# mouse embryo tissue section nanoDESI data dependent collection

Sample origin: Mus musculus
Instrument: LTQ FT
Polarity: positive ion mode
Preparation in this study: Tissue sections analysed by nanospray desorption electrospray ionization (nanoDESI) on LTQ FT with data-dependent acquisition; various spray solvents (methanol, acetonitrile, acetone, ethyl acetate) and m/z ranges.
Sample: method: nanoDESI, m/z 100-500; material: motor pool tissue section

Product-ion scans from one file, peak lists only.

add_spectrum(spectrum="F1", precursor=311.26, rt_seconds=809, mzs=[164.079,164.950,169.056,169.934,181.030,185.891,190.986,192.091,195.116,197.045,200.092,212.931,214.048,222.184,223.188,227.992,229.997,237.139,249.999,251.043,252.065,253.037,267.092,278.180,279.110,282.172,292.123,293.120], intensities=[0.369,0.341,0.178,0.978,0.261,0.600,0.228,0.119,0.111,0.173,0.137,0.140,0.241,0.126,0.141,0.291,0.770,0.187,0.153,1.000,0.199,0.699,0.115,0.412,0.281,0.102,0.288,0.474])

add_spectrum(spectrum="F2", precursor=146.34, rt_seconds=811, mzs=[58.047,72.042,75.054,87.099,104.127,112.046,119.029,128.051,129.043,130.075], intensities=[0.100,0.468,0.217,0.035,0.022,0.060,0.026,0.092,1.000,0.011])

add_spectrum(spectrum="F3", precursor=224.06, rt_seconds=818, mzs=[95.015,96.964,112.911,134.982,139.007,153.137,154.077,162.967,163.969,164.901,165.965,176.989,179.011,180.900,191.052,192.115,196.206,205.085,205.928,206.944], intensities=[0.011,0.014,0.015,0.023,0.012,0.035,0.040,0.131,0.045,0.273,0.061,0.089,0.027,0.071,0.338,0.031,0.022,0.102,1.000,0.183])

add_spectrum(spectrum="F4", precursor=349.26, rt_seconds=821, mzs=[180.975,185.937,193.056,196.915,201.896,202.872,207.076,216.029,228.056,230.035,235.227,244.062,261.122,273.039,274.052,286.981,287.882,288.997,290.114,291.151,303.124,304.176,305.055,305.926,317.240,330.060,331.155,331.927], intensities=[0.087,0.174,0.031,0.032,0.740,0.072,0.049,0.052,0.075,0.047,0.022,0.047,0.039,0.153,0.025,0.037,1.000,0.168,0.039,0.252,0.020,0.024,0.067,0.036,0.058,0.113,0.220,0.151])

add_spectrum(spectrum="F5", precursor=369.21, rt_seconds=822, mzs=[177.095,197.040,201.994,207.045,221.989,224.037,227.173,239.109,241.082,254.100,256.975,278.866,295.165,296.235,308.108,309.117,310.132,311.113,323.116,324.278,325.094,325.987,333.102,337.252,349.954,351.102,352.161,353.056], intensities=[0.047,0.062,0.054,0.097,0.718,0.090,0.148,0.073,1.000,0.049,0.697,0.059,0.060,0.069,0.113,0.174,0.139,0.155,0.051,0.091,0.064,0.054,0.091,0.089,0.487,0.479,0.179,0.048])

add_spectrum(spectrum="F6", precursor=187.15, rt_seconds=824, mzs=[104.924,112.993,124.964,126.970,129.070,142.958,154.971,167.933,168.969,170.070], intensities=[0.255,0.032,0.028,0.013,0.011,0.025,0.031,1.000,0.127,0.011])

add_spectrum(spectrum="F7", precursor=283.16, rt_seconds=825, mzs=[150.011,166.041,170.034,184.057,185.963,194.106,195.228,199.987,201.035,207.049,208.042,209.146,214.079,214.924,219.161,222.140,223.016,223.934,225.100,236.249,237.115,238.189,244.056,245.965,250.063,264.075,265.152,266.020], intensities=[0.339,0.126,0.230,0.038,0.104,0.035,0.035,0.174,0.048,0.065,0.187,0.032,0.139,0.034,0.085,0.055,0.100,1.000,0.071,0.030,0.043,0.031,0.038,0.165,0.455,0.216,0.131,0.032])

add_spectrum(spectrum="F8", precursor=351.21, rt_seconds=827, mzs=[181.056,185.956,187.073,196.922,207.170,221.099,224.046,237.188,249.111,251.184,263.113,267.933,268.898,274.994,277.056,281.965,290.125,291.133,292.116,293.164,304.304,305.283,306.183,307.094,319.077,331.985,333.124,334.125], intensities=[0.090,0.248,0.086,0.088,0.097,0.075,0.112,0.129,0.106,0.101,0.181,0.135,0.264,0.181,0.178,0.105,0.136,0.381,0.273,1.000,0.107,0.156,0.083,0.138,0.615,0.563,0.692,0.142])

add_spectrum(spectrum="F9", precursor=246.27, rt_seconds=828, mzs=[80.900,83.021,96.879,100.021,105.022,112.961,118.110,134.064,141.009,143.160,156.058,157.126,162.883,164.093,164.893,175.094,177.061,185.004,185.887,186.918,187.991,201.153,207.988,213.020,215.200,227.043,228.163,229.143], intensities=[0.315,0.097,0.698,0.253,0.206,0.087,0.542,0.120,0.389,0.129,0.122,0.133,0.193,0.152,0.377,0.193,0.106,0.153,0.420,1.000,0.148,0.532,0.091,0.267,0.132,0.141,0.439,0.312])

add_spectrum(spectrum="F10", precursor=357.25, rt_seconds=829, mzs=[185.972,192.090,202.093,207.059,209.059,224.062,225.152,229.106,240.021,246.002,254.967,258.250,269.140,271.048,274.048,275.090,288.074,289.065,297.026,298.222,299.205,312.276,313.115,324.196,325.259,327.042,338.113,339.088], intensities=[0.068,0.089,0.101,0.086,0.067,0.110,0.095,1.000,0.157,0.077,0.064,0.083,0.063,0.060,0.076,0.078,0.066,0.068,0.189,0.378,0.077,0.088,0.076,0.065,0.062,0.081,0.120,0.326])

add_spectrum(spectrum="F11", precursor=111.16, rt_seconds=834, mzs=[63.995,67.020,69.081,82.021], intensities=[0.041,0.069,1.000,0.112])

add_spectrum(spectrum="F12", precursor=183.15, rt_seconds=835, mzs=[68.973,83.089,95.095,96.970,100.083,104.924,111.001,112.959,114.885,122.023,122.998,124.015,125.022,137.051,138.065,139.043,140.069,146.825,147.903,150.071,150.991,151.935,154.017,155.076,164.027,165.056,165.978,170.826], intensities=[0.513,0.033,0.041,0.049,0.063,0.162,0.157,0.026,0.730,0.088,1.000,0.276,0.383,0.075,0.120,0.087,0.031,0.033,0.136,0.044,0.217,0.127,0.028,0.027,0.037,0.470,0.046,0.030])

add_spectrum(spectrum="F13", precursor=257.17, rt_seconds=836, mzs=[106.980,112.951,114.854,116.854,120.095,120.945,124.124,174.989,180.050,181.057,182.092,183.184,187.978,188.888,195.119,196.104,196.896,199.001,200.096,210.062,211.162,213.155,221.126,224.201,225.146,237.994,239.125,240.146], intensities=[0.069,0.240,0.458,0.057,0.067,0.065,0.057,0.256,0.065,0.075,0.143,0.088,0.324,1.000,0.062,0.064,0.466,0.224,0.074,0.059,0.078,0.131,0.066,0.130,0.133,0.251,0.303,0.070])

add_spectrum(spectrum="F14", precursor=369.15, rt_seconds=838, mzs=[197.162,227.210,237.053,239.122,241.171,251.112,253.100,256.960,267.025,281.198,286.028,287.069,295.098,296.230,299.839,301.146,308.212,309.212,310.172,311.142,323.057,324.229,325.095,333.218,336.255,337.144,350.121,351.163], intensities=[0.161,0.096,0.213,0.241,1.000,0.128,0.103,0.498,0.115,0.218,0.092,0.183,0.278,0.137,0.127,0.896,0.205,0.418,0.500,0.581,0.198,0.184,0.179,0.125,0.216,0.436,0.828,0.788])

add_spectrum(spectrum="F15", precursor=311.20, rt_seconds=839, mzs=[123.082,138.971,163.959,164.920,169.038,170.104,179.119,181.078,186.006,191.149,193.008,195.011,197.084,209.124,222.224,223.044,237.158,242.086,243.021,250.058,251.045,252.037,253.033,275.210,278.110,279.135,292.073,293.117], intensities=[0.081,0.081,0.123,0.119,0.135,0.189,0.080,0.157,0.085,0.086,0.111,0.113,0.143,0.080,0.113,0.109,0.234,0.079,0.110,0.107,0.410,0.258,1.000,0.089,0.406,0.266,0.232,0.383])

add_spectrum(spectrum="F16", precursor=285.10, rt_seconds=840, mzs=[134.106,139.059,150.071,152.053,164.981,165.936,168.051,186.025,196.184,197.077,202.005,202.965,208.148,209.069,210.048,215.942,217.102,223.900,225.089,225.980,238.154,239.206,240.176,248.000,249.167,252.040,266.076,267.065], intensities=[0.135,0.098,0.096,0.186,0.198,0.650,0.092,0.204,0.157,0.093,0.568,0.335,0.185,0.136,0.150,0.364,0.144,1.000,0.224,0.554,0.090,0.215,0.155,0.084,0.141,0.521,0.465,0.441])

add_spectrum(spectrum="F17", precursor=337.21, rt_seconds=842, mzs=[181.053,185.951,191.117,193.071,201.913,207.117,219.114,221.122,237.202,249.094,254.859,260.986,262.789,267.911,268.994,275.215,276.090,277.038,278.140,279.083,291.076,293.131,304.068,305.140,308.095,318.189,319.149,320.120], intensities=[0.114,0.084,0.071,0.071,0.086,0.085,0.083,0.111,0.089,0.355,0.149,0.118,0.075,0.133,0.169,0.075,0.095,0.513,0.279,1.000,0.138,0.122,0.102,0.226,0.170,0.320,0.644,0.071])

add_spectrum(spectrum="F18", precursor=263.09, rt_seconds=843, mzs=[96.973,98.965,114.928,123.068,134.102,136.018,150.002,165.021,177.094,179.896,180.962,186.046,188.952,191.218,194.092,201.938,202.878,203.928,205.072,216.110,218.105,219.165,223.893,226.070,231.162,244.140,245.164,246.126], intensities=[0.199,0.506,0.362,0.115,0.140,0.583,0.619,0.142,0.105,0.364,0.724,0.183,0.113,0.112,0.130,0.959,0.772,1.000,0.735,0.087,0.642,0.151,0.506,0.111,0.219,0.891,0.688,0.144])

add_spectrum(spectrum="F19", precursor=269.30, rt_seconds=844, mzs=[112.854,122.978,149.946,150.984,151.930,165.093,180.041,181.039,185.922,186.945,192.076,193.963,195.014,197.094,200.942,208.013,208.985,210.008,211.021,211.973,222.081,223.059,225.086,231.946,236.140,237.036,250.097,251.094], intensities=[0.531,0.165,0.090,0.143,0.072,0.147,0.075,0.391,0.617,1.000,0.083,0.098,0.198,0.075,0.154,0.230,0.765,0.309,0.596,0.103,0.082,0.126,0.111,0.089,0.137,0.338,0.144,0.311])

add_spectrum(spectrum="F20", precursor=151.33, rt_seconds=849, mzs=[69.988,83.032,88.037,91.009,104.112,118.950,119.942,120.902,124.007,132.107,133.090,135.058], intensities=[0.014,0.356,0.042,0.267,0.011,0.070,1.000,0.086,0.243,0.228,0.160,0.014])

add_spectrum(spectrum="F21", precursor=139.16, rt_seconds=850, mzs=[68.989,74.051,78.986,80.919,95.026,96.037,97.032,111.001,114.150,120.052,121.024,122.068], intensities=[0.114,0.705,0.047,0.185,0.044,1.000,0.035,0.019,0.026,0.066,0.095,0.091])

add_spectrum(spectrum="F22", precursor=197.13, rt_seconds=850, mzs=[68.994,72.040,81.026,83.063,110.921,112.976,114.850,122.120,122.982,125.036,136.040,137.004,138.130,138.954,151.137,151.946,152.903,153.994,155.149,160.858,164.024,165.025,166.211,169.179,178.054,179.068,180.022,181.211], intensities=[0.058,0.187,0.027,0.034,0.058,0.122,0.177,0.021,0.245,0.106,0.072,0.040,0.031,0.065,0.028,0.138,0.027,0.014,0.013,0.024,0.056,0.140,0.013,0.013,0.030,1.000,0.147,0.027])

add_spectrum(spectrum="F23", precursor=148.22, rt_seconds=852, mzs=[129.082,130.067,130.972], intensities=[0.123,1.000,0.219])

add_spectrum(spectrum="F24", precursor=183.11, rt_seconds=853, mzs=[69.022,81.093,83.068,95.096,97.030,101.120,105.041,109.040,111.044,112.974,114.878,122.078,123.013,123.993,125.035,135.988,137.021,137.970,139.091,140.995,147.877,150.019,151.031,152.010,154.093,164.103,165.013,166.061], intensities=[0.421,0.021,0.017,0.025,0.055,0.026,0.057,0.026,0.140,0.017,0.435,0.067,1.000,0.180,0.314,0.019,0.038,0.105,0.048,0.017,0.087,0.032,0.138,0.099,0.017,0.032,0.404,0.050])

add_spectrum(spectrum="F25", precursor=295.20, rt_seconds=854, mzs=[112.943,115.000,123.084,165.934,167.067,168.984,170.053,177.055,179.143,181.016,195.116,197.057,207.122,212.953,214.086,221.080,223.129,232.928,235.023,236.071,237.045,249.072,251.046,262.078,263.118,276.125,277.031,278.095], intensities=[0.059,0.080,0.160,0.097,0.098,0.163,0.147,0.112,0.077,0.159,0.116,0.173,0.232,0.135,0.147,0.108,0.067,0.094,0.291,0.188,1.000,0.147,0.060,0.068,0.278,0.204,0.612,0.071])

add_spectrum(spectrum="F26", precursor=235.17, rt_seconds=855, mzs=[98.957,112.999,120.075,136.986,152.008,153.007,158.089,161.040,163.099,165.086,166.018,166.993,174.071,175.095,176.083,177.137,188.142,189.227,190.020,191.121,193.130,196.788,198.932,203.175,207.010,216.133,217.053,218.006], intensities=[0.448,0.084,0.110,0.502,0.292,0.168,0.080,0.290,0.239,0.092,0.758,0.456,0.193,0.372,1.000,0.631,0.184,0.110,0.295,0.259,0.120,0.810,0.211,0.225,0.129,0.710,0.831,0.164])

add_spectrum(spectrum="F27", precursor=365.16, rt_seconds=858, mzs=[185.152,196.918,201.919,202.942,218.033,218.969,223.994,243.071,244.081,247.159,262.295,277.181,282.019,290.108,296.103,303.854,305.022,306.086,307.145,321.165,323.178,327.924,329.170,333.180,334.182,346.070,347.167,347.919], intensities=[0.101,0.115,0.270,0.173,0.223,0.074,0.067,0.121,0.065,0.095,0.121,0.123,0.089,0.079,0.068,1.000,0.594,0.190,0.396,0.117,0.145,0.235,0.076,0.134,0.067,0.341,0.509,0.233])

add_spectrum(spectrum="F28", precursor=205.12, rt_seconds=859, mzs=[87.000,116.070,117.131,122.856,129.149,130.076,136.023,136.896,141.079,142.845,144.038,145.117,146.100,146.933,147.955,158.204,159.145,160.032,160.889,162.091,172.033,173.027,176.211,177.228,185.949,186.980,188.173,189.075], intensities=[0.053,0.038,0.049,0.964,0.484,0.935,0.162,0.852,0.103,1.000,0.033,0.073,0.034,0.556,0.035,0.061,0.139,0.058,0.263,0.032,0.042,0.111,0.032,0.082,0.511,0.332,0.229,0.050])

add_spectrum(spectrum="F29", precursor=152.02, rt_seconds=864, mzs=[62.984,70.057,83.004,86.000,89.016,91.027,109.991,111.052,120.010,120.944,122.048,123.118,133.158,134.150,135.060,138.818,140.089,145.921,146.893], intensities=[0.062,0.031,0.318,0.012,0.100,0.362,0.061,0.326,1.000,0.189,0.082,0.061,0.151,0.151,0.225,0.014,0.076,0.077,0.117])

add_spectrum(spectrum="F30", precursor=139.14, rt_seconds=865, mzs=[69.027,71.068,72.035,79.069,81.016,94.916,96.042,111.039,114.146,119.978,121.054,122.104,124.950,137.179], intensities=[0.553,0.047,0.030,0.241,0.244,0.090,1.000,0.069,0.031,0.201,0.265,0.212,0.010,0.018])

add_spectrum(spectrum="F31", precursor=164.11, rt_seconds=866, mzs=[63.076,80.875,103.122,104.115,107.121,119.968,120.915,145.059,146.132,147.079,152.855], intensities=[0.013,0.173,0.016,0.016,0.017,0.224,1.000,0.021,0.025,0.022,0.054])

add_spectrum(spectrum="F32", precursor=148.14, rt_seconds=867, mzs=[68.986,72.054,73.042,129.089,130.039,130.975], intensities=[0.017,0.014,0.015,0.111,1.000,0.137])

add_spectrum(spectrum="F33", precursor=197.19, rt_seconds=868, mzs=[72.070,81.037,83.025,111.044,112.935,114.135,122.998,125.009,136.123,137.056,138.125,138.995,151.017,151.921,153.039,153.975,155.020,164.124,165.055,178.080,179.069,180.066,181.082,181.901], intensities=[0.156,0.012,0.041,0.040,0.072,0.011,0.226,0.074,0.049,0.035,0.029,0.073,0.039,0.125,0.028,0.017,0.024,0.032,0.145,0.037,1.000,0.120,0.024,0.014])

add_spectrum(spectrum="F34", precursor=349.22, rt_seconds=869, mzs=[180.922,186.027,193.171,201.944,202.920,207.007,208.115,227.975,247.219,249.059,251.083,261.043,265.988,267.030,272.990,280.114,287.159,287.872,289.012,290.002,291.167,303.171,304.146,305.130,317.163,330.122,331.178,331.966], intensities=[0.100,0.103,0.081,0.251,0.104,0.182,0.145,0.123,0.071,0.072,0.111,0.166,0.143,0.082,0.207,0.115,0.083,0.384,0.349,0.243,1.000,0.149,0.160,0.203,0.128,0.214,0.771,0.215])

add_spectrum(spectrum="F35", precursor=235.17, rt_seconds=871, mzs=[97.011,98.882,122.978,135.102,136.860,150.071,151.062,151.941,153.015,160.882,163.042,165.894,166.903,174.060,175.002,176.076,177.009,188.035,189.072,190.104,191.057,196.774,198.912,203.114,207.008,216.126,217.026,218.092], intensities=[0.068,0.436,0.068,0.078,1.000,0.116,0.101,0.224,0.171,0.334,0.167,0.385,0.621,0.145,0.377,0.334,0.420,0.107,0.129,0.063,0.201,0.229,0.144,0.219,0.119,0.261,0.352,0.110])

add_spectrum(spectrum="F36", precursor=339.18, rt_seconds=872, mzs=[158.984,191.123,191.990,197.030,201.899,207.073,209.096,223.128,224.028,224.943,251.097,256.951,269.964,270.958,277.024,278.121,279.037,280.169,281.118,292.937,294.125,295.174,303.197,306.183,307.126,320.063,321.096,322.127], intensities=[0.246,0.357,0.186,0.158,0.197,0.277,0.276,0.237,0.172,0.191,0.480,0.279,0.203,0.467,0.178,0.226,0.653,0.624,0.789,0.442,0.214,0.173,0.156,0.205,0.687,0.438,1.000,0.243])

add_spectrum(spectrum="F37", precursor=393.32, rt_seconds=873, mzs=[246.064,251.153,252.932,257.072,265.161,276.067,281.143,282.156,291.155,305.089,309.993,319.122,323.997,332.116,333.164,334.215,335.195,336.292,346.055,347.264,348.152,349.139,360.082,361.218,362.125,374.096,375.158,376.203], intensities=[0.060,0.064,0.062,0.124,0.060,0.083,0.188,0.109,0.066,0.126,0.069,0.104,0.066,0.174,0.188,0.365,0.479,0.149,0.081,0.069,0.098,0.104,0.115,0.084,0.076,1.000,0.441,0.127])

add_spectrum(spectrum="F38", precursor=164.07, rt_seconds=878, mzs=[62.983,80.913,91.098,102.134,103.070,104.011,105.046,107.113,119.970,120.918,132.072,145.142,146.087,147.111], intensities=[0.021,0.556,0.011,0.011,0.023,0.055,0.010,0.025,0.430,1.000,0.013,0.029,0.044,0.035])

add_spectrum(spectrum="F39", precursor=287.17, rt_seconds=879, mzs=[122.941,135.959,136.920,149.936,150.988,160.125,170.072,176.104,180.992,197.071,198.153,201.901,203.926,204.980,213.040,218.071,218.883,225.180,226.060,227.015,228.150,229.016,229.893,243.100,254.088,255.186,268.270,269.139], intensities=[0.116,0.240,0.240,0.325,0.319,0.147,0.451,0.118,0.267,0.256,0.121,0.296,0.283,0.462,0.212,0.246,0.929,0.104,0.403,0.459,0.114,0.179,0.163,0.115,0.197,0.182,1.000,0.392])

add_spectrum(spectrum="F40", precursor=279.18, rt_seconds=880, mzs=[114.954,136.010,150.054,151.004,151.916,163.139,165.995,179.158,180.983,191.166,193.098,196.907,201.966,204.036,210.055,217.064,218.987,220.107,221.060,232.096,233.106,234.154,239.906,242.064,246.069,247.147,260.109,261.095], intensities=[0.145,0.090,0.124,0.070,0.185,0.331,0.154,0.065,0.113,0.294,0.077,0.213,0.124,0.072,0.135,0.102,0.207,0.097,1.000,0.068,0.213,0.108,0.073,0.092,0.322,0.076,0.196,0.605])

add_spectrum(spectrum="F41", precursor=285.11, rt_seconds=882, mzs=[114.953,134.014,135.046,164.936,166.029,181.055,185.971,197.063,201.910,202.963,208.087,216.031,217.013,221.215,223.901,224.950,226.027,226.966,238.157,239.050,239.991,246.046,248.088,249.149,252.115,253.124,266.088,267.006], intensities=[0.106,0.269,0.368,0.183,0.426,0.116,0.227,0.224,0.804,1.000,0.166,0.367,0.290,0.144,0.482,0.732,0.476,0.194,0.106,0.156,0.115,0.105,0.134,0.121,0.426,0.227,0.386,0.374])

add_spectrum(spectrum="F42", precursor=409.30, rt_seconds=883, mzs=[221.123,237.053,250.118,257.037,266.175,273.015,293.078,295.180,307.148,321.139,325.923,327.076,335.160,340.018,340.986,348.095,349.130,350.099,351.146,352.119,362.249,363.066,365.170,373.171,377.312,390.052,391.188,392.124], intensities=[0.152,0.118,0.128,0.235,0.126,0.116,0.130,0.148,0.145,0.150,0.114,0.296,0.191,0.118,0.264,0.208,0.588,0.367,1.000,0.123,0.158,0.198,0.143,0.179,0.363,0.591,0.617,0.136])

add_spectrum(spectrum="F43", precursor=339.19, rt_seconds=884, mzs=[181.068,190.968,191.986,202.011,207.019,209.033,223.055,224.022,225.180,251.201,256.136,256.941,264.999,270.037,270.895,277.023,278.161,279.047,280.104,281.114,292.971,294.173,295.099,303.189,307.111,320.137,321.136,322.026], intensities=[0.158,0.454,0.345,0.200,0.274,0.157,0.167,0.180,0.145,0.319,0.118,0.222,0.152,0.140,0.238,0.203,0.212,0.437,0.626,0.775,0.326,0.195,0.162,0.194,0.464,0.557,1.000,0.449])

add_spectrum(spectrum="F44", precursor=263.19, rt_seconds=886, mzs=[97.004,98.951,112.864,114.957,123.093,134.090,136.049,149.949,150.975,164.971,166.086,177.043,177.963,179.990,180.882,186.001,194.062,201.896,202.890,203.909,205.023,218.198,219.128,223.984,230.125,231.156,244.131,245.062], intensities=[0.075,0.220,1.000,0.142,0.052,0.073,0.213,0.379,0.061,0.148,0.060,0.090,0.051,0.214,0.536,0.114,0.154,0.438,0.325,0.392,0.436,0.180,0.106,0.089,0.095,0.102,0.250,0.423])

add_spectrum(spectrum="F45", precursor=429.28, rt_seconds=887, mzs=[181.007,254.972,278.928,292.912,297.908,303.068,309.226,313.021,317.111,345.061,347.024,352.795,354.153,355.102,360.138,361.093,368.123,369.111,370.164,371.034,383.069,385.192,386.251,393.045,397.314,410.063,411.128,412.013], intensities=[0.201,0.209,0.290,0.266,0.197,0.216,0.292,0.235,0.256,0.201,0.335,0.235,0.191,0.281,0.231,0.979,0.306,0.736,0.283,1.000,0.290,0.266,0.199,0.336,0.379,0.255,0.765,0.471])

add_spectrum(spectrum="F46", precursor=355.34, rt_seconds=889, mzs=[185.933,207.056,208.075,223.012,223.911,225.100,240.013,253.139,267.082,272.865,281.194,286.089,286.878,293.051,294.149,295.064,296.087,297.159,308.338,309.106,310.212,311.181,319.284,322.218,323.212,336.149,337.111,337.987], intensities=[0.375,0.333,0.658,0.183,0.195,0.102,0.182,0.125,0.208,0.280,0.121,0.106,0.385,0.190,0.142,0.383,0.465,0.463,0.113,0.124,0.138,0.272,0.191,0.214,0.327,0.247,1.000,0.443])

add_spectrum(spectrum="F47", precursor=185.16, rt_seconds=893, mzs=[116.881,124.958,126.052,148.917,153.016,166.009,166.954,168.050], intensities=[0.011,1.000,0.061,0.011,0.026,0.018,0.360,0.146])

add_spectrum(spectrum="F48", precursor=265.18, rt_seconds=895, mzs=[112.928,114.935,122.141,134.122,136.028,137.160,144.183,152.065,167.062,177.171,179.127,182.121,191.001,195.985,196.849,203.994,205.140,205.919,207.013,208.055,218.123,219.167,220.084,221.062,227.960,233.198,246.048,247.042], intensities=[0.226,0.341,0.086,0.086,0.034,0.078,0.040,0.067,0.147,0.108,0.036,0.044,0.159,0.052,0.336,0.095,0.113,0.048,1.000,0.099,0.041,0.093,0.062,0.109,0.132,0.064,0.208,0.322])

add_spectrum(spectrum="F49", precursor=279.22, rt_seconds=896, mzs=[104.128,112.907,114.932,151.924,163.093,165.158,166.071,181.060,191.154,193.175,202.009,204.005,210.112,217.056,218.814,220.003,221.061,233.166,234.090,235.186,236.221,237.065,242.003,246.146,247.198,260.113,260.941,262.133], intensities=[0.209,0.382,0.181,0.261,0.771,0.197,0.608,0.126,0.260,0.149,0.681,0.429,0.240,0.193,0.114,0.407,1.000,0.186,0.113,0.254,0.241,0.132,0.217,0.866,0.113,0.400,0.648,0.138])

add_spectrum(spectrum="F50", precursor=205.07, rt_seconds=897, mzs=[94.927,113.095,116.061,122.884,129.106,130.068,131.122,136.975,143.001,145.078,147.055,148.144,158.085,159.124,159.993,160.918,162.182,163.041,169.043,172.124,173.137,176.120,177.210,186.040,187.121,188.021,189.975,192.055], intensities=[0.027,0.032,0.031,0.414,0.474,1.000,0.035,0.368,0.217,0.087,0.071,0.024,0.031,0.111,0.152,0.153,0.080,0.070,0.025,0.082,0.086,0.034,0.059,0.215,0.380,0.250,0.024,0.042])

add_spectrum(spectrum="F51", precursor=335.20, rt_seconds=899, mzs=[166.067,181.031,187.892,197.070,201.913,202.998,204.027,207.071,208.071,221.161,237.148,247.166,259.970,260.746,261.891,274.209,275.033,276.018,277.091,278.140,289.168,290.171,291.209,303.212,308.171,316.170,317.210,318.225], intensities=[0.057,0.055,0.069,0.060,1.000,0.083,0.163,0.083,0.068,0.056,0.051,0.107,0.058,0.295,0.389,0.050,0.239,0.105,0.747,0.052,0.060,0.072,0.053,0.179,0.133,0.087,0.383,0.051])
